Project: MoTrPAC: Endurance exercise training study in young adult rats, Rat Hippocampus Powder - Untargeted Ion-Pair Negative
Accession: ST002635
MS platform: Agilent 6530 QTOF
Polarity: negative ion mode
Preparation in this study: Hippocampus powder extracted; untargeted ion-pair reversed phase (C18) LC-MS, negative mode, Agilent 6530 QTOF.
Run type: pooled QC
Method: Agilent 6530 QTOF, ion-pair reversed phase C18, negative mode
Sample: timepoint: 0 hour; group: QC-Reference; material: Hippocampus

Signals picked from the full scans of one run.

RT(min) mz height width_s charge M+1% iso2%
15.90 535.276 8.0e2 8 - - -
15.90 1174.961 8.0e2 19 - - -
15.90 828.790 7.9e2 20 - - -
15.90 1160.944 7.4e2 16 - - -
15.90 410.163 6.8e2 19 - - -
15.92 209.949 1.1e3 7 - - -
15.92 712.442 9.4e2 9 - - -
15.92 472.232 9.0e2 8 - - -
15.92 450.299 8.5e2 14 - - -
15.92 869.567 8.3e2 33 - - -
15.92 469.254 8.3e2 7 - - -
15.92 812.597 7.8e2 13 - - -
15.92 886.573 7.6e2 27 - - -
15.92 580.119 6.8e2 20 - - -
15.93 552.355 2.2e3 10 - - -
15.93 1160.128 2.1e3 5 1 40 -
15.93 283.264 1.2e3 10 - - -
15.93 112.986 9.9e2 19 - - -
15.93 528.472 8.4e2 8 - - -
15.93 793.533 7.0e2 14 - - -
15.95 1075.154 2.5e3 6 1 55 -
15.95 727.592 1.8e3 38 - - -
15.95 574.333 7.5e2 13 - - -
15.97 562.357 2.0e3 11 1 32 -
15.97 1173.626 1.6e3 6 1 73 -
15.97 523.327 1.6e3 7 1 49 -
15.97 727.642 1.4e3 20 - - -
15.97 644.318 1.2e3 5 - - -
15.98 746.384 2.2e3 10 1 34 -
15.98 1051.516 1.6e3 12 1 44 -
15.98 834.530 1.4e3 9 - - -
15.98 831.361 1.4e3 11 - - -
15.98 848.551 9.8e2 7 - - -
15.98 828.389 8.5e2 6 - - -
15.98 610.407 8.2e2 10 - - -
15.98 491.322 8.1e2 29 - - -
15.98 1017.495 6.7e2 10 - - -
16.00 834.336 2.0e3 10 - - -
16.00 558.331 1.5e3 16 - - -
16.00 1182.199 1.2e3 19 - - -
16.00 496.315 8.8e2 7 - - -
16.00 848.544 8.4e2 16 - - -
16.00 835.547 7.9e2 9 - - -
16.00 916.339 7.1e2 10 - - -
16.00 1009.469 6.9e2 17 - - -
16.02 143.992 2.6e3 6 - - -
16.02 568.362 2.3e3 9 - - -
16.02 828.614 2.0e3 8 1 46 -
16.02 560.332 9.4e2 8 - - -
16.02 919.312 9.2e2 11 - - -
16.02 995.453 9.1e2 11 - - -
16.03 942.601 2.1e3 6 1 52 -
16.03 922.287 1.7e3 13 1 56 -
16.03 584.473 1.5e3 6 - - -
16.03 1033.529 1.4e3 7 1 50 -
16.03 1190.721 1.4e3 7 1 85 -
16.03 1141.796 1.2e3 7 - - -
16.03 510.165 1.1e3 8 - - -
16.03 703.411 1.1e3 7 - - -
16.03 1027.581 9.5e2 6 1 97 -
16.03 568.316 8.8e2 22 - - -
16.03 782.441 8.3e2 6 - - -
16.03 750.564 7.9e2 5 - - -
16.03 668.224 7.5e2 8 - - -
16.03 1115.529 6.9e2 7 1 110 -
16.05 549.343 2.6e3 8 1 38 -
16.05 507.192 2.3e3 8 1 47 -
16.05 893.679 1.9e3 5 - - -
16.05 785.413 1.6e3 4 - - -
16.05 1030.554 1.5e3 7 1 77 -
16.05 593.466 1.2e3 6 1 51 -
16.05 1138.823 1.1e3 5 1 108 -
16.05 779.466 8.2e2 8 - - -
16.05 1072.703 8.2e2 5 - - -
16.05 509.343 8.0e2 16 - - -
16.05 674.174 7.9e2 4 - - -
16.05 896.655 7.9e2 6 - - -
16.07 437.145 2.6e3 7 - - -
16.07 700.437 2.5e3 6 1 50 -
16.07 697.462 2.1e3 6 1 43 -
16.07 586.531 1.9e3 6 - - -
16.07 923.864 1.7e3 9 1 78 -
16.07 589.195 1.6e3 9 - - -
16.07 583.247 1.2e3 8 - - -
16.07 439.142 1.2e3 7 - - -
16.07 671.197 9.7e2 7 - - -
16.07 1001.843 9.4e2 6 1 72 -
16.07 630.389 8.5e2 6 - - -
16.07 1092.244 8.1e2 4 - - -
16.07 561.366 7.9e2 10 - - -
16.07 897.657 7.5e2 5 - - -
16.07 1068.199 7.3e2 5 - - -
16.07 397.244 6.9e2 7 - - -
16.08 927.268 2.2e3 14 - - -
16.08 608.395 1.5e3 8 - - -
16.08 1097.221 1.5e3 16 - - -
16.08 592.170 1.3e3 9 - - -
16.08 505.222 1.1e3 7 - - -
16.08 595.541 9.0e2 6 - - -
16.08 400.217 7.2e2 5 - - -
16.08 843.292 7.1e2 10 - - -
16.10 611.368 2.3e3 7 - - -
16.10 1007.268 1.0e3 8 - - -
16.10 141.017 7.6e2 7 - - -
16.12 399.324 7.6e2 9 - - -
16.12 528.471 7.2e2 14 - - -
16.13 644.449 2.4e3 10 1 58 -
16.15 974.569 2.1e3 9 1 40 -
16.15 863.710 2.0e3 8 1 66 -
16.15 971.593 1.6e3 8 1 56 -
16.15 464.163 1.4e3 9 - - -
16.15 732.455 1.3e3 7 - - -
16.15 609.489 1.2e3 5 - - -
16.15 498.245 1.1e3 8 - - -
16.15 726.452 8.4e2 5 - - -
16.15 760.592 6.8e2 17 - - -
16.15 835.532 6.8e2 6 - - -
16.17 536.183 2.2e3 10 - - -
16.17 1108.847 2.1e3 6 1 54 -
16.17 618.185 1.9e3 9 1 32 -
16.17 613.531 1.4e3 7 - - -
16.17 682.420 1.2e3 9 - - -
16.17 697.215 1.1e3 7 - - -
16.17 1056.567 1.1e3 7 - - -
16.17 1021.739 9.6e2 4 - - -
16.17 791.579 9.5e2 6 - - -
16.17 1059.547 8.3e2 9 1 91 -
16.17 968.616 7.8e2 7 1 78 -
16.17 613.238 7.0e2 8 - - -
16.18 465.157 2.3e3 6 1 27 -
16.18 837.445 2.0e3 7 1 59 -
16.18 939.739 1.9e3 5 1 76 -
16.18 834.471 1.8e3 6 1 50 -
16.18 645.492 1.7e3 10 - - -
16.18 720.478 1.6e3 7 - - -
16.18 429.211 1.5e3 9 - - -
16.18 609.261 1.5e3 9 - - -
16.18 703.162 1.2e3 6 - - -
16.18 922.422 9.9e2 8 - - -
16.18 706.138 9.5e2 6 - - -
16.18 713.560 9.5e2 11 - - -
16.18 830.627 8.9e2 7 - - -
16.18 621.558 7.8e2 13 - - -
16.18 1193.823 7.8e2 5 - - -
16.20 949.880 2.1e3 13 1 68 41
16.20 867.732 1.3e3 7 - - -
16.20 646.499 1.3e3 6 - - -
16.20 1056.703 1.2e3 5 - - -
16.20 423.257 1.2e3 14 - - -
16.20 700.187 1.2e3 7 - - -
16.20 1027.856 9.6e2 15 1 97 -
16.20 754.674 9.5e2 6 - - -
16.20 1193.963 8.0e2 6 - - -
16.20 831.496 7.7e2 5 - - -
16.20 1053.723 7.5e2 5 - - -
16.20 1007.259 7.4e2 8 - - -
16.22 755.442 2.3e3 8 1 58 -
16.22 615.210 2.3e3 11 1 34 -
16.22 648.471 1.2e3 8 - - -
16.22 691.262 9.0e2 4 - - -
16.22 884.607 7.8e2 8 - - -
16.22 532.433 7.6e2 10 - - -
16.22 618.304 6.9e2 6 - - -
16.23 612.236 2.1e3 11 - - -
16.23 621.160 1.1e3 11 - - -
16.23 426.236 8.9e2 14 - - -
16.23 840.420 8.5e2 9 - - -
16.23 777.588 8.1e2 8 - - -
16.23 694.239 7.9e2 13 - - -
16.23 1075.964 6.9e2 47 - - -
16.27 486.877 2.3e3 45 - - -
16.28 974.181 2.3e3 7 1 25 -
16.28 889.203 2.0e3 8 1 32 -
16.28 546.318 1.6e3 7 - - -
16.28 821.037 1.1e3 44 - - -
16.28 768.555 7.8e2 4 - - -
16.30 804.224 2.4e3 10 1 42 -
16.30 1059.159 1.4e3 9 1 75 -
16.30 1144.137 1.3e3 11 - - -
16.30 1080.948 9.7e2 9 - - -
16.32 869.571 1.2e3 20 - - -
16.32 551.504 1.1e3 8 - - -
16.32 1077.143 9.0e2 47 - - -
16.33 573.486 1.2e3 7 - - -
16.33 297.153 1.1e3 19 - - -
16.33 651.079 1.1e3 15 - - -
16.33 656.366 6.7e2 4 - - -
16.35 1122.997 2.0e3 44 - - -
16.35 868.065 1.6e3 43 - - -
16.35 566.101 8.0e2 24 - - -
16.35 481.127 7.9e2 12 - - -
16.35 491.325 7.4e2 18 - - -
16.36 492.320 1.6e3 19 - - -
16.36 444.317 1.6e3 5 - - -
16.36 566.381 9.8e2 10 - - -
16.36 995.973 9.0e2 24 - - -
16.36 848.548 6.9e2 9 - - -
16.38 736.057 9.6e2 25 - - -
16.38 391.284 8.7e2 5 - - -
16.38 835.049 7.4e2 51 - - -
